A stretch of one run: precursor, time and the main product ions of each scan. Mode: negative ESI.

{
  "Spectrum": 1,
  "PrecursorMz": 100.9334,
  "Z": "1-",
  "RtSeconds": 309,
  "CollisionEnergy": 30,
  "masses": [99.925, 100.933, 101.024],
  "heights": [10, 999, 5]
}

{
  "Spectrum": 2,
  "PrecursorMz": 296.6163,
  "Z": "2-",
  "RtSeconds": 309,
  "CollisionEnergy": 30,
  "masses": [96.960, 296.616, 496.273, 497.277],
  "heights": [31, 999, 30, 9]
}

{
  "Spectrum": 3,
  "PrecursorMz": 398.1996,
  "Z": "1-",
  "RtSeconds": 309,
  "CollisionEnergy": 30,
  "masses": [100.933, 124.007, 398.199],
  "heights": [33, 999, 486]
}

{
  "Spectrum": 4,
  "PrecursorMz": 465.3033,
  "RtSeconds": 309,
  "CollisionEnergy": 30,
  "masses": [51.701, 51.703, 96.960],
  "heights": [215, 377, 999]
}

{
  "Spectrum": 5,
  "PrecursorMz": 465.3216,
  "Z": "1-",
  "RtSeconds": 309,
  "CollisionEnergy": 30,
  "masses": [96.960, 124.007, 152.996, 340.266, 402.309, 421.295, 421.368, 465.315],
  "heights": [606, 28, 29, 22, 21, 568, 19, 999]
}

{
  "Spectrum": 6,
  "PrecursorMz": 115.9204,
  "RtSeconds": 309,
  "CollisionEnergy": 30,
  "masses": [99.926, 115.920],
  "heights": [62, 999]
}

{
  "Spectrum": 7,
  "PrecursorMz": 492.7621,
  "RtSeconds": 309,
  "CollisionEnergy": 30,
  "masses": [96.961, 100.933, 101.934, 116.928, 117.928, 152.996, 289.120, 297.118, 430.210, 431.219, 447.310, 448.225, 474.201, 475.202],
  "heights": [36, 175, 65, 146, 68, 36, 40, 543, 49, 41, 246, 43, 999, 233]
}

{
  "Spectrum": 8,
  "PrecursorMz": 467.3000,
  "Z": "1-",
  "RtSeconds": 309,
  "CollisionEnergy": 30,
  "masses": [96.960, 421.295, 422.298],
  "heights": [31, 999, 36]
}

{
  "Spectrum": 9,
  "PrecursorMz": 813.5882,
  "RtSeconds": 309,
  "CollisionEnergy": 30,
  "masses": [391.284, 405.264, 407.279, 421.295, 422.298],
  "heights": [436, 159, 238, 999, 68]
}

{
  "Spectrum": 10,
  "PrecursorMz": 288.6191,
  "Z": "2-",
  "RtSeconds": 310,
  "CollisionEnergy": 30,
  "masses": [80.965, 96.960, 288.619, 480.276],
  "heights": [6, 27, 999, 23]
}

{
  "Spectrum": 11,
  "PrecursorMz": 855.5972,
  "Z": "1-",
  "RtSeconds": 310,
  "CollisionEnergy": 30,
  "masses": [401.305, 419.315, 447.310, 463.304, 464.308, 465.312],
  "heights": [38, 34, 67, 999, 85, 45]
}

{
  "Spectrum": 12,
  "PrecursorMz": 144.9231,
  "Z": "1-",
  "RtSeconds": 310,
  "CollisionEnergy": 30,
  "masses": [100.933],
  "heights": [999]
}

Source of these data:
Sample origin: Mus musculus
Mass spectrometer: Thermo Orbitrap Exploris 120
Preparation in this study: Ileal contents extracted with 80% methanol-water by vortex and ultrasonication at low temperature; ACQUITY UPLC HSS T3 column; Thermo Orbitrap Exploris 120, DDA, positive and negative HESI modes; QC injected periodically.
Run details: treatment: saline control (gavage); dose: 0 mg/kg; time: 8 weeks; extract: 80% methanol-water; strain: C57BL/6J; material: ileal contents
Data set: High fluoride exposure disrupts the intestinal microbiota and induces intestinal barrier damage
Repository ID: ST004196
